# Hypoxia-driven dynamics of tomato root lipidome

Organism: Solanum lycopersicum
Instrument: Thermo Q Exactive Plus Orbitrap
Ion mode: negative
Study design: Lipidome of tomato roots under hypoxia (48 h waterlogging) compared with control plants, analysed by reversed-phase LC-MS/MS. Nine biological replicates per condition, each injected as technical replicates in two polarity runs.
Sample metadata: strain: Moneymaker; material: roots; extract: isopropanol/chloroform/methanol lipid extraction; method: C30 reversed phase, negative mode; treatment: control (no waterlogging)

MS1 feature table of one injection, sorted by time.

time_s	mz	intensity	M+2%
895	142.928	3.3e5	-
896	258.901	5.2e5	-
896	117.927	5.0e5	7
896	156.980	4.7e5	-
896	134.893	2.3e5	-
896	114.933	2.2e5	-
896	200.858	1.9e5	-
896	160.917	1.6e5	-
896	213.910	1.6e5	-
896	145.930	1.6e5	-
896	146.921	1.6e5	-
896	113.022	1.5e5	-
896	130.928	1.4e5	-
896	112.945	1.4e5	-
896	118.925	1.3e5	-
896	259.900	1.1e5	-
896	256.906	6.6e4	-
896	749.533	1.6e5	19
896	131.914	1.4e5	-
896	210.916	7.9e4	-
896	118.935	7.8e4	-
896	199.850	6.9e4	-
896	136.890	6.5e4	-
897	190.887	8.3e4	-
897	197.962	6.4e4	-
898	112.946	1.5e5	-
898	114.988	1.1e5	-
898	218.877	1.1e5	-
899	271.016	7.3e4	-
899	173.925	6.5e4	-
900	113.023	2.1e5	-
901	112.980	1.8e5	-
901	718.530	9.5e4	-
902	113.987	4.9e5	-
902	792.576	1.3e5	-
902	158.990	9.0e4	-
902	754.539	8.6e4	-
903	113.023	1.7e5	-
904	793.579	6.5e4	-
905	146.922	9.1e4	-
906	742.539	2.6e5	13
907	113.023	1.6e5	-
907	239.059	7.5e4	-
909	146.922	1.0e5	-
910	856.607	1.9e5	17
911	113.987	4.6e5	-
911	989.641	1.9e5	-
911	112.980	1.5e5	-
911	158.990	8.6e4	-
912	583.473	6.6e4	-
912	113.023	1.7e5	-
912	813.575	1.2e5	-
912	814.559	9.0e4	16
912	652.513	7.5e4	12
913	112.946	1.4e5	-
914	113.987	4.5e5	-
916	113.023	1.8e5	-
917	158.990	9.8e4	-
918	180.972	8.0e4	-
918	147.920	8.0e4	-
919	117.935	3.4e5	-
919	113.925	2.1e5	-
919	142.928	1.7e5	-
921	248.960	5.3e5	-
921	113.024	1.1e5	-
922	146.922	9.7e4	-
923	197.962	9.7e4	-
923	158.990	9.7e4	-
923	145.086	7.6e4	-
924	149.936	3.3e5	-
924	113.925	2.7e5	-
924	112.945	1.7e5	-
924	342.855	1.5e5	-
924	341.857	1.2e5	-
924	261.914	9.5e4	-
924	294.950	1.0e5	-
925	142.928	2.1e5	-
925	280.898	6.9e4	-
926	112.980	1.5e5	-
927	113.022	9.3e4	-
927	158.989	8.5e4	-
927	117.935	5.1e5	-
927	134.893	4.4e5	-
927	259.900	1.7e5	-
928	113.925	3.0e5	-
928	142.928	2.3e5	-
928	256.906	9.3e4	-
928	201.858	7.1e4	-
929	113.987	4.9e5	-
929	200.858	2.8e5	-
929	113.024	1.4e5	-
929	475.379	8.8e4	-
931	113.987	5.4e5	-
931	100.924	1.5e5	-
931	844.607	1.2e5	15
932	142.928	2.4e5	-
933	158.990	9.9e4	-
933	176.912	7.0e4	-
933	113.925	2.9e5	-
934	117.935	4.9e5	-
934	117.918	1.9e5	-
934	112.980	1.7e5	-
934	699.497	6.7e4	-
934	113.987	5.3e5	-
935	112.945	1.6e5	-
936	158.990	9.5e4	-
937	176.912	7.3e4	-
937	738.506	7.5e4	-
938	956.674	3.8e5	22
938	749.534	1.6e5	14
939	113.023	1.9e5	-
940	112.981	1.6e5	-
940	112.981	1.4e5	-
940	219.175	7.7e4	-
942	127.039	7.2e4	-
942	145.049	2.9e5	-
942	112.980	1.8e5	-
942	131.034	1.6e5	-
942	930.659	1.5e5	22
942	293.176	1.3e5	-
942	129.018	9.2e4	-
942	137.023	7.1e4	-
942	143.034	6.6e4	-
943	768.555	2.7e5	16
943	112.946	1.6e5	-
943	158.990	1.1e5	-
943	113.022	1.0e5	-
945	113.925	2.3e5	-
947	117.918	1.9e5	-
947	113.987	5.3e5	-
947	156.980	4.8e5	-
947	113.023	2.2e5	-
947	112.980	1.9e5	-
947	138.018	1.3e5	-
947	158.990	1.1e5	-
947	128.034	6.6e4	-
948	142.928	3.1e5	-
949	113.925	3.6e5	-
949	103.039	1.3e5	-
950	100.924	1.9e5	-
951	547.361	8.1e4	-
952	731.543	2.2e5	-
952	134.894	2.4e5	-
953	730.539	4.6e5	-
953	113.925	3.8e5	-
953	100.924	2.0e5	-
953	145.930	1.8e5	-
953	131.914	1.5e5	-
955	845.610	1.2e5	-
957	112.945	1.5e5	-
957	589.484	2.5e5	9
957	844.607	2.0e5	-
957	130.928	1.5e5	-
959	113.987	4.6e5	-
959	826.560	1.1e5	16
959	703.477	1.0e5	-
961	149.936	3.1e5	-
961	112.946	1.3e5	-
962	112.981	1.6e5	-
962	856.607	1.5e5	20
964	112.980	1.6e5	-
964	833.611	1.2e5	-
966	113.925	4.3e5	-
966	832.607	2.1e5	-
966	801.573	8.1e4	18
967	112.981	1.7e5	-
967	158.990	1.0e5	-
967	115.916	6.2e4	-
968	112.945	1.5e5	-
968	115.879	6.2e4	-
969	134.893	3.1e5	-
969	101.932	2.4e5	-
970	117.918	2.5e5	-
970	113.024	1.4e5	-
970	112.946	1.3e5	-
973	158.981	7.2e4	-
973	113.023	1.9e5	-
974	149.936	3.3e5	-
974	535.415	1.5e5	8
974	158.967	7.1e4	-
974	115.915	6.2e4	-
976	156.980	5.3e5	-
976	815.563	3.5e5	6
976	827.590	7.5e4	-
976	143.070	6.5e4	-
976	113.023	2.1e5	-
977	113.987	5.2e5	-
978	112.945	1.5e5	-
979	117.918	2.8e5	-
979	114.933	2.6e5	-
980	160.917	2.2e5	-
980	256.906	1.0e5	-
980	201.858	7.8e4	-
980	102.930	7.3e4	-
980	227.981	6.5e4	-
981	134.893	4.0e5	-
981	259.900	1.8e5	-
981	115.915	6.8e4	-
982	113.023	1.8e5	-
982	214.909	7.0e4	-
982	115.959	6.4e4	-
983	142.928	4.2e5	-
983	146.926	1.1e5	-
983	160.934	8.4e4	-
984	146.921	2.0e5	-
984	131.914	1.8e5	-
984	112.946	1.4e5	-
985	118.923	3.6e5	-
985	114.933	2.6e5	-
985	213.910	2.3e5	-
985	112.980	1.5e5	-
985	303.898	1.2e5	-
986	115.915	6.2e4	-
986	113.925	4.4e5	-
986	199.850	9.5e4	-
987	112.981	1.5e5	-
988	134.920	1.0e5	-
989	113.023	1.9e5	-
989	210.916	1.2e5	-
990	189.920	4.0e5	-
990	471.384	3.5e5	-
990	756.555	2.1e5	14
990	130.928	1.7e5	-
992	156.980	4.7e5	-
992	158.968	6.6e4	-
992	117.918	2.6e5	-
993	121.028	1.4e5	-
993	770.562	8.8e4	-
994	156.894	7.1e4	-
995	113.987	4.8e5	-
995	112.946	1.5e5	-
995	115.915	6.9e4	-
996	118.923	3.5e5	-
996	157.049	7.1e4	-
996	113.023	1.7e5	-
996	158.968	6.3e4	-
998	113.925	4.4e5	-
999	693.546	1.1e5	-
1000	142.928	3.8e5	-
1000	112.980	1.4e5	-
1000	112.980	1.3e5	-
1001	827.589	9.5e4	19
1001	113.023	1.6e5	-
1003	257.908	8.9e4	-
1005	112.945	1.4e5	-
1006	142.928	3.8e5	-
1007	127.039	6.5e4	-
1008	832.607	4.0e5	-
1009	158.989	1.2e5	-
1010	113.987	5.2e5	-
1010	113.024	1.2e5	-
1011	112.980	1.7e5	-
1011	756.555	1.0e5	18
1011	158.968	6.8e4	-
1012	117.935	5.0e5	-
1012	113.023	1.8e5	-
1012	112.980	1.5e5	-
1013	142.928	3.0e5	-
1013	158.981	6.2e4	-
1015	294.950	8.1e4	-
1015	112.945	1.4e5	-
1015	341.857	8.1e4	-
1016	261.914	8.7e4	-
1017	937.533	3.9e5	49
1017	113.925	3.6e5	-
1017	248.960	2.8e5	-
1017	928.634	9.2e4	26
1017	342.855	8.7e4	-
1017	280.898	8.0e4	-
1017	749.499	7.2e4	-
1018	135.893	9.6e4	-
1018	681.512	8.8e4	-
1019	136.890	2.5e5	-
1019	974.623	1.6e5	28
1021	112.981	1.3e5	-
1022	127.039	6.3e4	-
1023	860.646	5.6e5	16
1023	113.987	5.0e5	-
1023	714.507	1.5e5	-
1023	147.920	7.7e4	-
1025	113.987	5.3e5	-
1025	112.980	1.6e5	-
1025	212.849	6.8e4	-
1027	113.023	1.8e5	-
1027	158.990	1.0e5	-
1027	146.922	8.3e4	-
1028	840.575	4.8e5	-
1028	113.925	3.4e5	-
1028	112.980	1.6e5	-
1028	112.980	1.6e5	-
1028	112.944	1.4e5	-
1029	112.946	1.6e5	-
1029	113.024	1.3e5	-
1030	841.579	2.3e5	-
1032	112.945	1.5e5	-
1033	113.925	4.2e5	-
1033	188.887	6.7e4	-
1033	158.968	6.7e4	-
1035	134.893	3.2e5	-
1035	117.918	2.6e5	-
1036	142.928	3.8e5	-
1036	113.023	1.9e5	-
1036	160.934	8.6e4	-
1036	160.891	7.9e4	-
1036	173.925	6.4e4	-
1038	113.925	4.1e5	-
1038	461.400	3.4e5	7
1038	117.918	2.5e5	-
1038	103.039	1.2e5	-
1038	575.392	1.0e5	-
1039	112.944	1.3e5	-
1039	257.908	7.4e4	-
1040	828.576	2.5e5	-
1040	113.022	2.1e5	-
1041	113.987	5.2e5	-
1041	744.555	1.4e5	-
1041	842.586	8.8e4	-
1042	112.980	1.6e5	-
1043	829.579	1.1e5	-
1046	113.925	3.0e5	-
1046	112.980	2.0e5	-
1046	146.922	9.0e4	-
1047	112.981	1.6e5	-
1047	515.446	7.1e4	-
1048	113.023	2.1e5	-
1049	149.936	3.0e5	-
1049	248.960	2.8e5	-
1049	112.981	1.6e5	-
1050	112.946	1.4e5	-
1050	197.962	8.2e4	-
1050	294.950	8.3e4	-
1051	113.925	3.1e5	-
1051	112.945	1.7e5	-
1051	280.898	7.7e4	-
1053	844.652	1.1e5	17
1054	113.024	1.3e5	-
1055	113.987	5.4e5	-
1055	112.980	1.6e5	-
1057	113.925	3.7e5	-
1057	112.980	1.8e5	-
1057	609.557	7.0e4	-
1058	654.545	1.1e5	-
1060	113.925	4.0e5	-
1060	811.519	1.8e5	28
1060	134.920	8.7e4	-
1061	874.662	1.8e5	21
1061	158.967	6.4e4	-
1062	149.936	3.1e5	-
1063	112.946	1.2e5	-
1064	649.520	8.2e4	-
1065	113.023	2.0e5	-
1065	782.570	1.9e5	15
1065	158.990	1.0e5	-
1066	113.987	5.2e5	-
1066	200.858	4.0e5	-
1066	112.981	1.6e5	-
1066	201.858	8.8e4	-
1066	274.896	6.8e4	-
1066	259.900	2.5e5	-
1066	136.890	2.1e5	-
1066	256.906	1.1e5	-
1066	134.920	8.1e4	-
1066	135.893	6.7e4	-
1067	260.899	6.4e4	-
1068	117.935	5.2e5	-
1068	946.690	1.2e5	-
1070	112.980	1.8e5	-
1070	112.981	1.6e5	-
1070	158.990	1.1e5	-
1070	947.694	6.3e4	-
1071	113.024	1.6e5	-
1071	115.915	7.0e4	-
1072	113.925	4.3e5	-
1072	842.636	3.4e5	-
1072	112.980	2.0e5	-
1073	529.462	1.0e5	-
1073	796.586	7.7e4	18
1074	102.930	6.2e4	-
1075	112.946	1.5e5	-
1075	844.642	6.3e4	-
1078	146.922	8.0e4	-
1079	113.987	5.5e5	-
1079	127.039	6.7e4	-
1080	113.023	2.0e5	-
1080	772.577	2.9e5	-
1081	112.980	1.7e5	-
1082	158.990	1.2e5	-
1083	112.980	1.7e5	-
1083	736.571	1.1e5	-
1083	113.925	3.1e5	-
1083	668.583	1.2e5	-
1083	782.561	8.0e4	-
1084	112.945	1.6e5	-
1088	113.925	4.4e5	-
1088	100.924	2.4e5	-
1088	146.921	2.2e5	-
1088	134.893	4.3e5	-
1088	256.906	8.7e4	-
1090	118.923	4.0e5	-
1090	142.928	4.0e5	-
